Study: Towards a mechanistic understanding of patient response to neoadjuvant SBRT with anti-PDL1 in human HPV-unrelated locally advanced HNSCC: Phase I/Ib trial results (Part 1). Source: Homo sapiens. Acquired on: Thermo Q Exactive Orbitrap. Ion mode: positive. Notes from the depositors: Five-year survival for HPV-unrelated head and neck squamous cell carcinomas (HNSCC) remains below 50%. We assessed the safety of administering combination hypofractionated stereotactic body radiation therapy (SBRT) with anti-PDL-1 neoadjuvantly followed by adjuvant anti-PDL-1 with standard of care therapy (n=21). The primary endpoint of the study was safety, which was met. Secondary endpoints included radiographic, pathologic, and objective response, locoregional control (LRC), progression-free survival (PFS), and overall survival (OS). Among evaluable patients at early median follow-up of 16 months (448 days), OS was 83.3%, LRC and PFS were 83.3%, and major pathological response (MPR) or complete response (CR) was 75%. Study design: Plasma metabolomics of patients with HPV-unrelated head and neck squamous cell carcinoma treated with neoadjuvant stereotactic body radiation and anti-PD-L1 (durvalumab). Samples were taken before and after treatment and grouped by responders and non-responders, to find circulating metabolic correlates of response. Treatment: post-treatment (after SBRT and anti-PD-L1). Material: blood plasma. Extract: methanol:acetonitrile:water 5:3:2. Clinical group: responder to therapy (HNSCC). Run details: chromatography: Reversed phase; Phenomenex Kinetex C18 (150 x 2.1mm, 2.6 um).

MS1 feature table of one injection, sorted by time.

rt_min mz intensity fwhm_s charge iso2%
2.72 109.102 6.9e3 3 - -
2.73 554.175 7.3e4 3 1 38
2.73 83.487 1.6e4 3 - -
2.73 793.557 1.3e4 3 - -
2.73 356.070 8.2e3 2 - -
2.73 149.090 6.4e3 2 - -
2.74 104.107 2.3e5 3 - -
2.74 808.582 1.3e5 15 - -
2.74 804.550 1.1e5 13 1 -
2.74 768.551 5.6e4 8 1 -
2.74 281.247 4.2e4 2 - -
2.74 263.237 2.8e4 2 - -
2.74 757.555 2.0e4 5 - -
2.74 742.535 2.0e4 11 1 -
2.74 755.538 1.5e4 7 - -
2.74 830.565 1.4e4 15 - -
2.74 595.156 9.4e3 2 - -
2.74 192.124 7.9e3 2 - -
2.74 179.129 7.2e3 5 - -
2.74 216.088 7.1e3 4 - -
2.74 161.078 6.7e3 3 - -
2.74 794.566 2.2e4 12 - -
2.74 454.389 1.4e4 4 - -
2.74 69.071 1.1e4 18 - -
2.77 783.068 1.3e4 18 - -
2.77 799.542 1.0e4 5 - -
2.77 866.538 8.6e3 8 - -
2.77 814.686 8.4e3 3 - -
2.77 166.086 7.6e3 6 - -
2.77 636.758 9.8e3 13 - -
2.77 267.268 9.1e3 10 - -
2.77 227.104 8.4e3 4 - -
2.77 155.107 8.2e3 4 - -
2.77 97.053 7.5e3 6 - -
2.77 248.059 7.4e3 5 - -
2.79 809.586 6.1e4 13 - -
2.79 812.615 2.5e4 6 1 -
2.79 631.803 2.5e4 10 - -
2.79 132.987 1.4e4 7 - -
2.79 610.183 1.3e4 15 - -
